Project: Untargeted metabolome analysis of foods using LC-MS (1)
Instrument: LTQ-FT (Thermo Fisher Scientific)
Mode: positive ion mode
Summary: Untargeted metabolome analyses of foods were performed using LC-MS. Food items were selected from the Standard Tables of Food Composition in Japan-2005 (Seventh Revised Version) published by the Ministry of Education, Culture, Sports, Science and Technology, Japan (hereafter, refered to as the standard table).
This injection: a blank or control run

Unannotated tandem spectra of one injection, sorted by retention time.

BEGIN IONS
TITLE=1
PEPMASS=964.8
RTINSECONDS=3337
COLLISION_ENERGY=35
607.8 100
917.2 66
935.9 38
END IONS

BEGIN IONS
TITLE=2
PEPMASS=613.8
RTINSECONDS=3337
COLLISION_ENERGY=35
191.2 31
577.3 15
587.5 100
595.5 96
END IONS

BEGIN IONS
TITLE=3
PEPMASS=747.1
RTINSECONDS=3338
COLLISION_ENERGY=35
386.5 95
700.9 64
728.6 100
END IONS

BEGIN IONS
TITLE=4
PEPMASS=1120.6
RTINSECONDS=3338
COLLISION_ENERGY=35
438.9 43
535.1 50
829.6 100
908.6 32
1030.1 40
1102.6 70
END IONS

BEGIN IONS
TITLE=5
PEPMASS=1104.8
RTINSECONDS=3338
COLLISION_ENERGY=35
975.2 57
1086.4 65
1105.0 100
END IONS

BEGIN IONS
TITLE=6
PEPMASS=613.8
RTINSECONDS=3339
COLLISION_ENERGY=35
282.8 31
323.2 100
357.9 21
430.8 39
455.3 37
508.2 47
551.2 39
559.2 23
571.7 82
596.4 19
END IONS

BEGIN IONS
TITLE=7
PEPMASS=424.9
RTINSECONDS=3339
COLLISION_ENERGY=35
148.9 100
184.3 29
275.8 21
335.1 15
363.4 37
407.3 39
END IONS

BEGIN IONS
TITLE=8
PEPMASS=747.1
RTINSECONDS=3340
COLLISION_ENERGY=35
461.7 50
599.6 100
621.6 62
746.7 44
END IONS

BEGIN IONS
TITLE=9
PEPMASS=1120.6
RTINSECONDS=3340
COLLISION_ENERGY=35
494.9 100
END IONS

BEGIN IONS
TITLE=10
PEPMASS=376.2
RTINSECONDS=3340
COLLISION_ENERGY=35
169.3 15
195.2 21
203.2 18
243.2 25
291.3 57
302.3 15
327.0 64
340.9 100
358.1 57
359.1 78
END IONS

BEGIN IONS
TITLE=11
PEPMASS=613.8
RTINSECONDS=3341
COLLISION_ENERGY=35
349.2 100
END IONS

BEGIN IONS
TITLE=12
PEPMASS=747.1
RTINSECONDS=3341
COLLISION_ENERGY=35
612.4 29
635.3 37
684.5 10
689.0 24
731.4 100
END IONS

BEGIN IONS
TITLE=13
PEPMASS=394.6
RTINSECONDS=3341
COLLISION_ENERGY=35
119.0 77
165.0 28
183.1 43
209.0 19
326.6 21
332.9 35
337.2 100
345.8 26
349.2 68
376.3 44
END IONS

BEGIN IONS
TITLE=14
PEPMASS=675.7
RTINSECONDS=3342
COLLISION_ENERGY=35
395.2 10
423.0 11
579.3 30
589.0 19
615.2 16
653.0 47
655.6 100
659.8 18
END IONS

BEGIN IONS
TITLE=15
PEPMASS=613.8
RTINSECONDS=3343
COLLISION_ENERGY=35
288.5 21
308.9 80
415.7 45
449.5 50
454.0 42
481.3 43
596.1 100
597.2 44
END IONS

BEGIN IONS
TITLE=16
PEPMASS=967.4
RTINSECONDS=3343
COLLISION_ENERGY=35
893.1 100
END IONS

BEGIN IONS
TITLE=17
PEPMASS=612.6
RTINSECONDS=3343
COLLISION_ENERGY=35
343.6 21
358.9 29
432.8 12
511.1 47
521.4 23
523.4 77
588.3 22
595.3 100
END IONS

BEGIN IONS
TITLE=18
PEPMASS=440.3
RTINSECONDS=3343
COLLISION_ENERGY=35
339.2 79
404.1 100
END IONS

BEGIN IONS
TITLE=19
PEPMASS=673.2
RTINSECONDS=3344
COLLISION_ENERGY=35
415.5 70
465.1 100
END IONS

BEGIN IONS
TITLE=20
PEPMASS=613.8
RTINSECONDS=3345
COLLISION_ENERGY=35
292.1 55
357.9 20
466.8 76
517.3 33
569.5 61
575.2 55
595.3 100
END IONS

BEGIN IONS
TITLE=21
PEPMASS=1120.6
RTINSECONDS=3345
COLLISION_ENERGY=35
360.9 67
990.5 83
1014.9 100
1103.1 77
END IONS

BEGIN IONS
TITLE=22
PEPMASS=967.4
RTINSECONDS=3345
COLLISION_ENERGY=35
680.1 33
807.1 97
821.5 100
891.8 36
END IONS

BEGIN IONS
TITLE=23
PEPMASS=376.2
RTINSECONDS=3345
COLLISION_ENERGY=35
212.8 55
238.9 80
309.3 94
313.3 59
327.1 43
332.0 56
340.6 100
345.1 75
358.5 91
359.3 83
END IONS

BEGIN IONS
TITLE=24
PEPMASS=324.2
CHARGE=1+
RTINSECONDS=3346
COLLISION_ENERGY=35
212.0 3
268.1 100
END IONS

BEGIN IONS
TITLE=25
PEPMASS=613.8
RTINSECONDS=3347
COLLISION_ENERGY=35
369.0 100
463.3 58
596.1 24
END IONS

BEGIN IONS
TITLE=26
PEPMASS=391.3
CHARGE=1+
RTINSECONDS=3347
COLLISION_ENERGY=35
147.0 62
148.8 56
167.0 45
181.1 90
332.2 19
343.4 49
357.1 100
373.8 93
END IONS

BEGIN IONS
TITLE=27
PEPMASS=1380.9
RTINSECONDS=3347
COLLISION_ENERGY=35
1165.7 25
1203.8 36
1263.3 99
1341.7 53
1354.9 100
END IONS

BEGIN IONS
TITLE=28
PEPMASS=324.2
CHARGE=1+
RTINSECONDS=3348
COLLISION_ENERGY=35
212.1 3
268.2 100
END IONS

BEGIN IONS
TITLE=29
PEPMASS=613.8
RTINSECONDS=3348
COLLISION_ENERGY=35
353.1 17
405.3 39
497.6 100
563.6 76
574.6 26
596.0 91
END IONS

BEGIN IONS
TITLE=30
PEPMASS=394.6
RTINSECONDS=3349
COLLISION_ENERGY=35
269.4 14
319.6 20
341.6 36
358.5 100
363.5 52
END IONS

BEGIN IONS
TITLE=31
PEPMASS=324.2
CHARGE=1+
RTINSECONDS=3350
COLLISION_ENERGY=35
268.2 100
END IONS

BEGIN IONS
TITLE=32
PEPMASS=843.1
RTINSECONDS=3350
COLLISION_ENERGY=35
512.0 23
666.4 12
782.3 100
END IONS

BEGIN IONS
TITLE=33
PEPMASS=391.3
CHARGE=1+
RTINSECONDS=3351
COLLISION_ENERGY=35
147.3 42
149.8 25
169.3 23
197.2 21
280.0 20
310.8 29
318.1 16
332.2 39
366.0 27
374.2 100
END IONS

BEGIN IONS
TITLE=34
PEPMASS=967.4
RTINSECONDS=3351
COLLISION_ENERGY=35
525.8 5
757.4 22
827.1 100
END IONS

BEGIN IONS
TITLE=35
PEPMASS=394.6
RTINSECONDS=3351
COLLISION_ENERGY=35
156.5 18
225.1 10
227.1 7
241.0 12
273.0 11
277.0 14
335.4 10
344.8 14
363.1 13
377.2 100
END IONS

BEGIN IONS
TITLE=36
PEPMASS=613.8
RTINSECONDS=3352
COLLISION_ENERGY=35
301.8 21
353.5 37
379.1 56
397.0 18
455.1 20
473.3 27
559.3 29
568.0 25
569.6 19
595.4 100
END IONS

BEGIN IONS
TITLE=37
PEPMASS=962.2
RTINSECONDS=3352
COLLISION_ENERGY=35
669.8 100
END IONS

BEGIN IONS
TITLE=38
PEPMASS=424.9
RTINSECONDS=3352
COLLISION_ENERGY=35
241.0 24
262.1 21
336.4 28
383.3 27
386.3 23
389.1 50
404.0 46
406.6 100
407.3 97
408.4 35
END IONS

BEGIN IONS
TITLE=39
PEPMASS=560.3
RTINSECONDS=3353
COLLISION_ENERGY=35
524.6 100
END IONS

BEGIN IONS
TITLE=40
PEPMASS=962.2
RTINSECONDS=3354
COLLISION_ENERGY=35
460.9 100
END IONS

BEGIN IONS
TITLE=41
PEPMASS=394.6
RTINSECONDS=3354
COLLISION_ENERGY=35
185.1 26
245.1 25
259.3 27
277.1 41
327.2 39
337.0 45
345.2 30
363.0 44
376.4 43
377.3 100
END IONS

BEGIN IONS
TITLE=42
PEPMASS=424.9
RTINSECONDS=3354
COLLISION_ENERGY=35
197.2 11
231.2 20
233.2 13
253.3 9
329.1 16
366.0 19
389.5 19
393.3 24
406.6 9
407.4 100
END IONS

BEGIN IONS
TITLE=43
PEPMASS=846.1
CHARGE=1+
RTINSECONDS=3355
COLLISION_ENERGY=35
680.7 62
757.6 44
779.1 33
781.4 23
802.8 87
827.8 100
END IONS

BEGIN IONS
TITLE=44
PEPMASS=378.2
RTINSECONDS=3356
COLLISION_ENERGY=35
167.2 8
168.9 8
177.0 12
179.3 27
246.0 9
318.0 17
342.7 55
343.4 8
360.4 36
361.1 100
END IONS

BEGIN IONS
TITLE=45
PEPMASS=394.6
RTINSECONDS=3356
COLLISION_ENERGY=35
177.0 100
207.0 28
277.1 23
333.3 13
344.1 24
349.6 17
377.0 78
END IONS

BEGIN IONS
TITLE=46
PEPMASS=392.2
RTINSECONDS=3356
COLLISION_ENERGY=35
148.9 53
185.0 60
199.1 23
224.8 22
276.3 23
279.8 100
281.3 37
346.8 25
347.4 32
357.2 32
END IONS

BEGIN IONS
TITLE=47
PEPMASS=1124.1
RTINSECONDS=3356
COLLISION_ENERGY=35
345.1 38
479.7 82
535.3 100
1070.7 22
END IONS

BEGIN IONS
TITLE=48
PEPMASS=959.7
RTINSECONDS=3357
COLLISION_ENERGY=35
274.4 100
688.9 30
940.8 63
942.5 51
END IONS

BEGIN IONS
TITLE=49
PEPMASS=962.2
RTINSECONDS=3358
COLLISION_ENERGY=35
615.7 21
783.2 11
941.0 12
947.1 100
END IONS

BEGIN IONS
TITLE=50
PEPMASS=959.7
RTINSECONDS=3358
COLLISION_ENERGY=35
764.7 100
END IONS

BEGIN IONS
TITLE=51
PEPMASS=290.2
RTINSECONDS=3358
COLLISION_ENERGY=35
133.1 19
148.1 26
164.9 25
185.1 16
213.0 17
219.2 15
230.3 12
254.6 76
272.2 26
273.1 100
END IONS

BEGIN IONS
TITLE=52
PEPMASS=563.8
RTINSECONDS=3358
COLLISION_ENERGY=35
174.9 90
255.3 100
432.1 48
464.9 29
545.0 57
END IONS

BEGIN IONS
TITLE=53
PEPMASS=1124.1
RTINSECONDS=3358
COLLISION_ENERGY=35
1072.9 100
END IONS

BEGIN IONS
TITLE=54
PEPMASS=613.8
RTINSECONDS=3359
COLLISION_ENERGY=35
257.4 23
265.0 39
359.3 40
442.8 31
455.1 96
459.4 44
571.9 64
577.1 100
577.8 44
586.8 18
END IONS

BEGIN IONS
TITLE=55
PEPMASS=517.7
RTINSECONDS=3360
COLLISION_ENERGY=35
227.1 100
498.9 95
END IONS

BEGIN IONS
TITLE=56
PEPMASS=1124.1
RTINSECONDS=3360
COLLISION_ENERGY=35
349.7 51
510.0 100
END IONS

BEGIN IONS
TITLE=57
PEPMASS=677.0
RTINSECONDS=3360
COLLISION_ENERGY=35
451.4 71
614.3 46
618.0 38
635.0 100
658.5 37
END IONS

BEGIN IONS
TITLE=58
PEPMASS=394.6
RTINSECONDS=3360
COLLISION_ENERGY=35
257.5 83
259.0 64
277.1 100
293.3 82
314.5 25
325.8 30
341.2 40
358.4 66
362.8 48
365.3 44
END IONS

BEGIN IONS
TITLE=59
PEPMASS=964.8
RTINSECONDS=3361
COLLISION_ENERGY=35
862.9 20
885.2 55
917.6 100
946.4 44
END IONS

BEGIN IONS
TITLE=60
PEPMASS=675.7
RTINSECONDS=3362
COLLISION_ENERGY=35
269.2 32
285.0 33
420.3 86
506.3 87
578.3 63
579.5 30
628.9 48
633.1 100
666.5 73
END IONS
